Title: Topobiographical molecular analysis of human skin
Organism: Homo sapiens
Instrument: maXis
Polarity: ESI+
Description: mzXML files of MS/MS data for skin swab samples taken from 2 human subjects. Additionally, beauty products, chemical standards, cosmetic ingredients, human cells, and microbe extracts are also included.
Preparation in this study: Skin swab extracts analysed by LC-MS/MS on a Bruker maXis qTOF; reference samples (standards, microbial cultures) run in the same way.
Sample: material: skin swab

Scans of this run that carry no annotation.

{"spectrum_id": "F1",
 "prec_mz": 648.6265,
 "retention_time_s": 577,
 "mz": [337.1060, 255.2313, 256.2310, 338.1122, 309.2788, 310.2834, 365.1414, 135.1124, 161.1480, 221.1362, 335.7983, 345.9091, 646.9965, 189.1888, 207.1456, 239.1559, 332.1863, 448.9236],
 "intensity": [100, 15, 6, 6, 5, 5, 3, 3, 3, 3, 3, 3, 3, 3, 3, 3, 3, 3]}

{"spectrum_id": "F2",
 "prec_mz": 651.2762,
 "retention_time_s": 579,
 "mz": [337.1053, 338.1070, 255.2325, 648.5805, 339.1078, 649.5762, 365.1348, 649.4796, 213.1784, 340.1236, 95.0542, 107.9636, 174.1545, 276.1713, 215.8255, 256.2650, 278.2524],
 "intensity": [100, 30, 20, 7, 6, 5, 5, 4, 3, 3, 2, 2, 2, 2, 2, 2, 2]}

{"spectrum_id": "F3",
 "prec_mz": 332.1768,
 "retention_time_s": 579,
 "mz": [149.0600, 105.0323, 150.0638, 106.0367, 104.9410, 246.1069, 209.1248, 127.1061, 214.0851, 107.9669, 291.1153, 141.0891, 167.1110, 289.0461, 295.1858],
 "intensity": [100, 21, 13, 6, 4, 4, 4, 3, 3, 3, 3, 3, 3, 3, 3]}

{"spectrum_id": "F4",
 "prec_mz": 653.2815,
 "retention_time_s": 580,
 "mz": [337.1048, 338.1060, 339.1098, 255.2302, 649.5695, 650.6092, 309.2689, 651.4921, 449.1002],
 "intensity": [100, 22, 6, 4, 3, 3, 2, 2, 2]}

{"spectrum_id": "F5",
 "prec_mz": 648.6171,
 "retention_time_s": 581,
 "mz": [337.1037, 255.2318, 338.1070, 256.2354, 632.5594, 339.1022, 646.4748, 95.0851, 645.5146, 104.0223, 310.3147, 353.2385, 646.3737, 262.2452, 187.1023, 364.2842, 132.9829, 136.0360],
 "intensity": [100, 29, 25, 7, 6, 5, 4, 4, 4, 4, 4, 4, 4, 4, 4, 4, 3, 3]}

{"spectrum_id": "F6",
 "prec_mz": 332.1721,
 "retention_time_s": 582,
 "mz": [149.0602, 105.0334, 106.0365, 150.0621, 117.9581, 330.0983, 199.0978, 83.9553, 97.0672, 127.0746, 84.9071, 269.9351, 312.2124, 129.9893, 162.9221, 295.1593],
 "intensity": [100, 26, 10, 9, 4, 4, 4, 4, 4, 3, 3, 3, 3, 3, 3, 3]}

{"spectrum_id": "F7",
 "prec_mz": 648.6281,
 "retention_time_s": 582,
 "mz": [337.1044, 338.1086, 255.2318, 339.1109, 646.4993, 309.2787, 217.0393, 631.5486, 463.9178, 414.0666, 565.4228, 325.1641, 647.0000, 295.8977, 629.5546, 99.0776, 141.1622, 197.1331],
 "intensity": [100, 27, 24, 6, 6, 5, 5, 5, 4, 4, 4, 4, 4, 4, 4, 3, 3, 3]}

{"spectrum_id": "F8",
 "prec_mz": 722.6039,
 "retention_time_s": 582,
 "mz": [720.5480, 173.1528, 337.1025, 233.1760, 281.2476, 720.6188, 719.6221, 720.5056, 283.2646, 115.1101, 719.8667, 365.1313, 117.0909, 342.2487, 299.2418, 547.4222, 215.1832, 519.3667],
 "intensity": [100, 89, 83, 76, 74, 70, 67, 61, 58, 56, 56, 47, 41, 39, 38, 38, 36, 36]}

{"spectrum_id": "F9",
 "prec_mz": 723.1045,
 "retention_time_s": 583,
 "mz": [283.2607, 721.5384, 117.0925, 715.0317, 721.3190, 381.1078, 231.1971, 714.5566, 714.5357, 173.1507, 714.0444, 720.8913, 382.1095, 383.1022, 175.1336, 715.2310, 99.0815, 213.1289],
 "intensity": [100, 82, 75, 71, 65, 55, 48, 48, 47, 43, 43, 43, 41, 41, 34, 31, 30, 30]}

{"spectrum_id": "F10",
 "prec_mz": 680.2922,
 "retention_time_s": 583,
 "mz": [365.1361, 337.1055, 366.1401, 338.1099, 367.1432, 663.4500, 439.1984, 339.1038, 327.0691, 384.1489, 214.1694, 534.8875, 425.3540, 239.0112, 272.2070, 175.1029, 269.7228, 368.1347],
 "intensity": [100, 48, 33, 12, 6, 6, 5, 5, 4, 3, 3, 3, 3, 3, 3, 2, 2, 2]}

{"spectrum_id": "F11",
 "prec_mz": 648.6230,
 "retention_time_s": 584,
 "mz": [337.1037, 255.2312, 338.1068, 256.2350, 173.1494, 647.0037, 632.5458, 282.2509, 213.1404, 645.5059, 646.5035, 149.0578, 631.5494, 336.6510, 273.1722, 337.1781, 377.3282, 645.4558],
 "intensity": [100, 52, 19, 13, 6, 6, 5, 5, 4, 4, 4, 4, 4, 4, 4, 4, 4, 4]}

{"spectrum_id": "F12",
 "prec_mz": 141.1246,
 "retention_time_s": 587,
 "mz": [112.0875, 113.0902, 98.0707, 107.1256, 111.9701, 116.9755, 119.1338],
 "intensity": [100, 17, 11, 5, 5, 5, 5]}

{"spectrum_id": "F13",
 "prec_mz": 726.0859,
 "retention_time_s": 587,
 "mz": [723.0521, 723.5526, 722.5500, 724.0581, 173.1534, 724.5731, 231.1952, 117.0887, 381.1114, 115.1111, 714.0403, 723.4318, 714.5438, 715.5579, 716.5136, 175.1342, 406.3351, 283.2577],
 "intensity": [100, 88, 66, 34, 20, 12, 11, 10, 9, 7, 7, 7, 6, 6, 6, 6, 6, 5]}

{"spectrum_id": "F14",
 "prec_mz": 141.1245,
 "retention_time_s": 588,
 "mz": [112.0876, 98.0706, 113.0913, 126.9649, 128.9622, 116.9733, 124.9609],
 "intensity": [100, 38, 20, 10, 10, 9, 9]}

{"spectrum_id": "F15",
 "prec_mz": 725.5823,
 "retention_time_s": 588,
 "mz": [723.0536, 722.5501, 723.5547, 173.1535, 724.0556, 117.0893, 233.1735, 115.1114, 381.1105, 715.0339, 337.1023, 371.2377, 714.5395, 226.9546, 723.1816, 231.1941, 714.0356, 429.2879],
 "intensity": [100, 86, 38, 15, 14, 13, 9, 6, 6, 5, 5, 5, 5, 5, 4, 4, 4, 4]}

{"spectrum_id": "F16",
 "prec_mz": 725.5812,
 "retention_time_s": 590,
 "mz": [722.5522, 723.0543, 723.5546, 724.0556, 173.1537, 117.0930, 231.1942, 715.0358, 716.5225, 115.1123, 232.1964, 381.1201, 185.1357, 174.1588, 717.0060, 723.4658, 543.3907, 714.0427],
 "intensity": [100, 85, 57, 20, 15, 15, 13, 8, 6, 6, 5, 5, 5, 5, 4, 4, 4, 4]}

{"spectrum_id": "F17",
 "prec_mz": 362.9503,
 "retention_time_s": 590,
 "mz": [163.0756, 105.0339, 106.0354, 164.0813, 226.9521, 243.0990, 232.1176, 86.9901, 107.9710, 153.1327, 250.1523, 322.9701, 112.9062, 158.9664, 206.8794, 361.1412],
 "intensity": [100, 51, 39, 29, 20, 15, 14, 13, 13, 11, 10, 10, 10, 10, 10, 9]}

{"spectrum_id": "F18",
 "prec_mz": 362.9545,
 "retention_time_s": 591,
 "mz": [163.0748, 105.0344, 164.0781, 158.9653, 243.1003, 299.7513, 165.0844, 295.0195, 105.9865, 328.6551, 353.8705, 226.9517],
 "intensity": [100, 45, 26, 18, 16, 16, 14, 12, 11, 10, 10, 9]}

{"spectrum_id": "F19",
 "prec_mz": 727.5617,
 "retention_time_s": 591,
 "mz": [725.0272, 725.5289, 726.0306, 723.5555, 115.1120, 173.1543, 724.0525, 716.5085, 717.5132, 724.5548, 337.1076, 619.4337, 214.1608, 361.9391, 705.5988, 723.0440, 682.0885, 723.6279],
 "intensity": [100, 96, 62, 19, 16, 14, 13, 9, 9, 9, 8, 8, 8, 8, 8, 6, 6, 6]}

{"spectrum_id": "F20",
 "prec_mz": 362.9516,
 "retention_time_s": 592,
 "mz": [163.0754, 164.0800, 105.0336, 282.2212, 361.1073, 361.1678, 226.9510, 244.1104, 158.9673, 243.1044, 319.2823, 360.3181],
 "intensity": [100, 49, 25, 11, 11, 11, 9, 9, 9, 9, 9, 8]}
